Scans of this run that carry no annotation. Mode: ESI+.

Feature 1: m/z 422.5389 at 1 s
│ m/z │ intensità │
│ 98.9763 │ 11 │
│ 131.0007 │ 72 │
│ 149.0119 │ 100 │
│ 151.0056 │ 7 │
│ 167.0220 │ 46 │
│ 318.9969 │ 8 │
│ 331.9532 │ 9 │
│ 338.0050 │ 7 │
│ 351.9683 │ 10 │
│ 393.9783 │ 7 │

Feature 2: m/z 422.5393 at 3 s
│ m/z │ intensità │
│ 98.9730 │ 21 │
│ 112.9901 │ 16 │
│ 130.9997 │ 85 │
│ 149.0121 │ 100 │
│ 167.0228 │ 73 │
│ 223.0465 │ 11 │
│ 377.0207 │ 10 │
│ 393.9699 │ 27 │
│ 415.9642 │ 10 │

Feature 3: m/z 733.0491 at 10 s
│ m/z │ intensità │
│ 131.0010 │ 19 │
│ 149.0105 │ 31 │
│ 167.0208 │ 21 │
│ 377.0164 │ 38 │
│ 385.4449 │ 7 │
│ 386.0222 │ 16 │
│ 397.0373 │ 5 │
│ 602.0230 │ 10 │
│ 622.0306 │ 100 │
│ 623.0332 │ 14 │
│ 644.0103 │ 54 │
│ 645.0146 │ 5 │

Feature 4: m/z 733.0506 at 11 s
│ m/z │ intensità │
│ 115.0367 │ 5 │
│ 131.0010 │ 25 │
│ 149.0122 │ 30 │
│ 167.0225 │ 27 │
│ 377.0141 │ 30 │
│ 386.0260 │ 6 │
│ 397.0303 │ 7 │
│ 602.0219 │ 9 │
│ 603.0223 │ 6 │
│ 621.9431 │ 5 │
│ 622.0295 │ 100 │
│ 623.0330 │ 13 │
│ 643.9321 │ 6 │
│ 644.0115 │ 39 │

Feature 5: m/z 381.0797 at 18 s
│ m/z │ intensità │
│ 116.0344 │ 7 │
│ 129.0312 │ 7 │
│ 133.0606 │ 35 │
│ 156.0356 │ 11 │
│ 165.0428 │ 7 │
│ 168.0298 │ 5 │
│ 171.0432 │ 12 │
│ 186.0436 │ 6 │
│ 193.0544 │ 12 │
│ 194.0707 │ 39 │
│ 202.0606 │ 100 │
│ 204.0516 │ 6 │
│ 208.0703 │ 9 │
│ 214.0353 │ 14 │
│ 223.0648 │ 7 │
│ 232.0437 │ 11 │
│ 265.0775 │ 8 │
│ 381.0799 │ 23 │

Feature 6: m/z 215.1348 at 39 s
│ m/z │ intensità │
│ 70.0668 │ 63 │
│ 73.0846 │ 41 │
│ 82.0637 │ 41 │
│ 84.0450 │ 40 │
│ 84.0793 │ 50 │
│ 84.9611 │ 60 │
│ 107.0510 │ 50 │
│ 116.0697 │ 97 │
│ 131.0013 │ 83 │
│ 133.0760 │ 50 │
│ 158.0783 │ 59 │
│ 173.1068 │ 100 │
│ 198.1060 │ 56 │

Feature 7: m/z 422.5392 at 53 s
│ m/z │ intensità │
│ 98.9759 │ 21 │
│ 116.9868 │ 12 │
│ 120.0812 │ 13 │
│ 131.0018 │ 100 │
│ 134.9947 │ 15 │
│ 136.0746 │ 21 │
│ 149.0117 │ 89 │
│ 167.0219 │ 48 │
│ 200.1271 │ 16 │
│ 209.0912 │ 37 │
│ 223.1064 │ 14 │
│ 237.0860 │ 11 │
│ 246.0597 │ 12 │
│ 259.0796 │ 12 │
│ 289.9452 │ 13 │
│ 331.9595 │ 22 │

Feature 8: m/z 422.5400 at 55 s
│ m/z │ intensità │
│ 110.0623 │ 9 │
│ 112.9916 │ 13 │
│ 120.0802 │ 22 │
│ 122.0611 │ 17 │
│ 129.0538 │ 9 │
│ 131.0017 │ 53 │
│ 136.0802 │ 11 │
│ 149.0117 │ 100 │
│ 166.0836 │ 10 │
│ 167.0223 │ 33 │
│ 168.0242 │ 9 │
│ 209.0902 │ 21 │
│ 234.0734 │ 9 │
│ 249.1196 │ 10 │
│ 331.9573 │ 11 │
│ 377.0181 │ 13 │
│ 393.9769 │ 11 │
│ 415.9698 │ 10 │

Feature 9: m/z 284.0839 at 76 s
│ m/z │ intensità │
│ 112.0285 │ 24 │
│ 113.0355 │ 31 │
│ 121.0332 │ 34 │
│ 122.0416 │ 27 │
│ 126.0257 │ 19 │
│ 135.0308 │ 100 │
│ 143.0381 │ 24 │
│ 161.0116 │ 28 │
│ 161.0485 │ 38 │
│ 179.0224 │ 25 │
│ 179.0592 │ 26 │
│ 182.0514 │ 20 │
│ 189.0434 │ 21 │
│ 196.0497 │ 21 │
│ 205.0390 │ 20 │
│ 207.0543 │ 21 │
│ 209.0335 │ 32 │
│ 251.0440 │ 17 │

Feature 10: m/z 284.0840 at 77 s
│ m/z │ intensità │
│ 112.0290 │ 36 │
│ 113.0361 │ 40 │
│ 121.0336 │ 49 │
│ 122.0409 │ 48 │
│ 135.0311 │ 100 │
│ 143.0010 │ 19 │
│ 143.0378 │ 29 │
│ 161.0114 │ 31 │
│ 161.0484 │ 34 │
│ 179.0237 │ 39 │
│ 179.0591 │ 34 │
│ 182.0522 │ 23 │
│ 196.0496 │ 20 │
│ 205.0386 │ 25 │
│ 207.0536 │ 25 │
│ 209.0331 │ 41 │
│ 223.0499 │ 19 │
│ 251.0438 │ 21 │

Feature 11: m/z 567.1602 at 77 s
│ m/z │ intensità │
│ 209.0333 │ 27 │
│ 215.0227 │ 19 │
│ 231.0543 │ 36 │
│ 233.0334 │ 85 │
│ 249.0637 │ 17 │
│ 251.0442 │ 82 │
│ 269.0555 │ 26 │
│ 275.0432 │ 28 │
│ 285.1013 │ 19 │
│ 287.0800 │ 19 │
│ 293.0544 │ 59 │
│ 305.0903 │ 36 │
│ 329.0912 │ 36 │
│ 331.0694 │ 20 │
│ 347.1011 │ 72 │
│ 349.0802 │ 65 │
│ 373.0790 │ 23 │
│ 391.0912 │ 100 │

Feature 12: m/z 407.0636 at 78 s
│ m/z │ intensità │
│ 143.0144 │ 12 │
│ 150.9673 │ 15 │
│ 159.0096 │ 17 │
│ 161.0257 │ 25 │
│ 177.0205 │ 34 │
│ 187.0047 │ 29 │
│ 203.0004 │ 13 │
│ 205.0154 │ 100 │
│ 219.0316 │ 21 │
│ 221.0100 │ 12 │
│ 241.0524 │ 11 │
│ 247.0260 │ 12 │
│ 249.0050 │ 17 │
│ 255.0658 │ 21 │
│ 259.0628 │ 19 │
│ 273.0779 │ 29 │
│ 283.0623 │ 23 │
│ 285.0426 │ 17 │

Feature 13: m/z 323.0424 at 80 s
│ m/z │ intensità │
│ 116.9634 │ 8 │
│ 132.9579 │ 5 │
│ 134.9734 │ 8 │
│ 146.9730 │ 6 │
│ 148.9898 │ 24 │
│ 150.9667 │ 8 │
│ 159.0117 │ 4 │
│ 162.9858 │ 5 │
│ 164.9844 │ 100 │
│ 165.9878 │ 4 │
│ 177.0205 │ 10 │
│ 187.0060 │ 6 │
│ 205.0157 │ 18 │
│ 206.9959 │ 10 │
│ 231.0323 │ 5 │
│ 233.0443 │ 4 │
│ 261.0416 │ 17 │
│ 263.0219 │ 4 │

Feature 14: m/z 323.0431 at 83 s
│ m/z │ intensità │
│ 116.9653 │ 6 │
│ 127.0394 │ 6 │
│ 134.9764 │ 7 │
│ 146.9734 │ 6 │
│ 148.9913 │ 27 │
│ 152.9883 │ 7 │
│ 162.9904 │ 9 │
│ 163.0370 │ 13 │
│ 164.9852 │ 100 │
│ 176.9824 │ 8 │
│ 187.0022 │ 5 │
│ 191.0399 │ 9 │
│ 199.0100 │ 6 │
│ 205.0176 │ 15 │
│ 206.9932 │ 5 │
│ 231.0324 │ 6 │
│ 237.0312 │ 5 │
│ 261.0434 │ 9 │

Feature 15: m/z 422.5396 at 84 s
│ m/z │ intensità │
│ 98.9759 │ 16 │
│ 116.0662 │ 10 │
│ 131.0024 │ 88 │
│ 136.0750 │ 14 │
│ 149.0119 │ 100 │
│ 167.0236 │ 78 │
│ 207.1123 │ 10 │
│ 393.9712 │ 10 │

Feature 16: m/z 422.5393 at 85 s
│ m/z │ intensità │
│ 98.9776 │ 16 │
│ 112.9908 │ 21 │
│ 116.0698 │ 11 │
│ 131.0013 │ 100 │
│ 149.0113 │ 87 │
│ 167.0230 │ 75 │
│ 233.0349 │ 13 │
│ 277.0329 │ 10 │
│ 329.9578 │ 10 │
│ 393.9685 │ 26 │
│ 413.9743 │ 13 │
│ 415.9727 │ 17 │

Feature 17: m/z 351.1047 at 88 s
│ m/z │ intensità │
│ 131.0025 │ 13 │
│ 141.0634 │ 5 │
│ 149.0126 │ 8 │
│ 351.1038 │ 100 │

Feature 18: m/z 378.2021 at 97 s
│ m/z │ intensità │
│ 70.0663 │ 19 │
│ 72.0819 │ 5 │
│ 116.0699 │ 5 │
│ 136.0765 │ 19 │
│ 149.0130 │ 3 │
│ 158.0968 │ 8 │
│ 165.0595 │ 4 │
│ 169.1332 │ 100 │
│ 170.1365 │ 10 │
│ 182.0809 │ 15 │
│ 197.1305 │ 16 │
│ 221.0607 │ 3 │
│ 281.1498 │ 7 │

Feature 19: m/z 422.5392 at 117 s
│ m/z │ intensità │
│ 98.9737 │ 9 │
│ 116.9855 │ 10 │
│ 119.0013 │ 8 │
│ 123.0438 │ 13 │
│ 131.0022 │ 67 │
│ 132.0121 │ 10 │
│ 143.0457 │ 10 │
│ 147.0455 │ 14 │
│ 149.0125 │ 53 │
│ 165.0543 │ 100 │
│ 166.0573 │ 24 │
│ 167.0230 │ 52 │
│ 223.0418 │ 10 │
│ 274.1172 │ 11 │
│ 317.1055 │ 25 │
│ 331.9490 │ 9 │
│ 393.9666 │ 9 │
│ 415.9706 │ 10 │

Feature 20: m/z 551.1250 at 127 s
│ m/z │ intensità │
│ 135.0447 │ 7 │
│ 145.0292 │ 5 │
│ 163.0389 │ 100 │
│ 164.0426 │ 9 │
│ 231.0174 │ 3 │
│ 249.0285 │ 4 │
│ 273.0278 │ 6 │
│ 374.0743 │ 2 │
│ 393.0516 │ 4 │
│ 405.0685 │ 4 │
│ 411.0600 │ 11 │
│ 423.0823 │ 3 │
│ 429.0700 │ 15 │
│ 430.0714 │ 3 │
│ 447.0810 │ 3 │

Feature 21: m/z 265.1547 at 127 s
│ m/z │ intensità │
│ 72.0816 │ 24 │
│ 89.0388 │ 15 │
│ 116.0690 │ 8 │
│ 117.0338 │ 15 │
│ 120.0799 │ 57 │
│ 121.0838 │ 6 │
│ 124.9911 │ 7 │
│ 131.0011 │ 22 │
│ 135.0428 │ 55 │
│ 143.0041 │ 11 │
│ 145.0281 │ 20 │
│ 149.0123 │ 25 │
│ 161.0134 │ 11 │
│ 163.0391 │ 100 │
│ 164.0424 │ 9 │
│ 166.0860 │ 12 │
│ 167.0205 │ 17 │
│ 237.0361 │ 6 │

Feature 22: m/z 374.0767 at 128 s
│ m/z │ intensità │
│ 86.0972 │ 3 │
│ 117.0340 │ 5 │
│ 135.0449 │ 16 │
│ 145.0287 │ 11 │
│ 146.0316 │ 2 │
│ 163.0392 │ 100 │
│ 164.0422 │ 11 │
│ 215.0515 │ 3 │
│ 249.0260 │ 2 │
│ 273.0277 │ 6 │
│ 359.0721 │ 3 │

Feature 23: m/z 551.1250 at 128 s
│ m/z │ intensità │
│ 135.0435 │ 7 │
│ 145.0292 │ 5 │
│ 163.0392 │ 100 │
│ 164.0427 │ 13 │
│ 213.0045 │ 2 │
│ 231.0183 │ 3 │
│ 249.0275 │ 4 │
│ 255.0169 │ 3 │
│ 265.1544 │ 5 │
│ 273.0276 │ 7 │
│ 374.0759 │ 3 │
│ 393.0487 │ 4 │
│ 405.0707 │ 3 │
│ 411.0587 │ 8 │
│ 412.0646 │ 3 │
│ 429.0713 │ 16 │
│ 430.0753 │ 4 │
│ 447.0812 │ 3 │

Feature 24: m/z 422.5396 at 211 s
│ m/z │ intensità │
│ 84.0822 │ 12 │
│ 123.1173 │ 14 │
│ 131.0019 │ 83 │
│ 144.1006 │ 12 │
│ 145.0477 │ 12 │
│ 149.0118 │ 100 │
│ 167.0225 │ 59 │
│ 177.0525 │ 11 │
│ 202.1070 │ 25 │
│ 315.1632 │ 13 │

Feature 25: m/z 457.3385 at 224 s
│ m/z │ intensità │
│ 86.0973 │ 9 │
│ 183.1475 │ 8 │
│ 199.1806 │ 9 │
│ 202.1093 │ 6 │
│ 203.0519 │ 23 │
│ 205.0367 │ 6 │
│ 213.1558 │ 5 │
│ 227.1730 │ 8 │
│ 275.1234 │ 9 │
│ 293.1350 │ 61 │
│ 294.1436 │ 10 │
│ 425.1378 │ 5 │
│ 455.1923 │ 100 │

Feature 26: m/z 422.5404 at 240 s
│ m/z │ intensità │
│ 72.0809 │ 6 │
│ 98.9768 │ 14 │
│ 112.9912 │ 6 │
│ 120.0775 │ 5 │
│ 131.0012 │ 65 │
│ 136.0749 │ 100 │
│ 137.0785 │ 8 │
│ 149.0126 │ 66 │
│ 160.1337 │ 26 │
│ 167.0235 │ 33 │
│ 235.1435 │ 30 │
│ 259.1913 │ 5 │

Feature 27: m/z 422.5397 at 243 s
│ m/z │ intensità │
│ 98.9765 │ 21 │
│ 112.9894 │ 10 │
│ 120.0803 │ 40 │
│ 123.0431 │ 9 │
│ 131.0005 │ 64 │
│ 149.0114 │ 100 │
│ 158.0968 │ 13 │
│ 167.0222 │ 49 │
│ 201.1236 │ 14 │
│ 207.0648 │ 10 │
│ 331.9457 │ 9 │
│ 373.9656 │ 8 │
│ 393.9722 │ 14 │
│ 413.9828 │ 8 │

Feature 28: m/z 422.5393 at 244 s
│ m/z │ intensità │
│ 86.0975 │ 43 │
│ 98.9755 │ 15 │
│ 112.9914 │ 24 │
│ 119.0032 │ 10 │
│ 120.0800 │ 89 │
│ 130.0628 │ 18 │
│ 131.0011 │ 84 │
│ 149.0108 │ 100 │
│ 151.0089 │ 10 │
│ 160.1330 │ 36 │
│ 167.0220 │ 78 │
│ 172.0273 │ 11 │
│ 175.0867 │ 28 │
│ 190.0874 │ 25 │
│ 235.1074 │ 94 │
│ 236.1117 │ 14 │
│ 393.9666 │ 10 │
│ 413.9823 │ 16 │

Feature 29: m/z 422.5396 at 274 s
│ m/z │ intensità │
│ 98.9759 │ 10 │
│ 100.9911 │ 6 │
│ 112.9888 │ 11 │
│ 119.0025 │ 12 │
│ 131.0015 │ 79 │
│ 149.0121 │ 100 │
│ 153.0042 │ 8 │
│ 167.0228 │ 51 │
│ 202.1059 │ 7 │
│ 333.9392 │ 6 │
│ 393.9727 │ 12 │
│ 413.9728 │ 7 │
│ 415.9727 │ 8 │

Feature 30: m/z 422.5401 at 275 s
│ m/z │ intensità │
│ 98.9746 │ 16 │
│ 112.9896 │ 12 │
│ 116.9865 │ 7 │
│ 120.0818 │ 9 │
│ 131.0014 │ 54 │
│ 149.0121 │ 100 │
│ 167.0214 │ 50 │
│ 202.1089 │ 7 │
│ 328.0080 │ 9 │
│ 373.9626 │ 9 │
│ 376.9601 │ 6 │
│ 393.9745 │ 9 │
│ 413.9785 │ 8 │
│ 415.9671 │ 8 │

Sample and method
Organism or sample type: Malus domestica
Mass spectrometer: maXis
This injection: strain: Granny; material: apple cider
Repository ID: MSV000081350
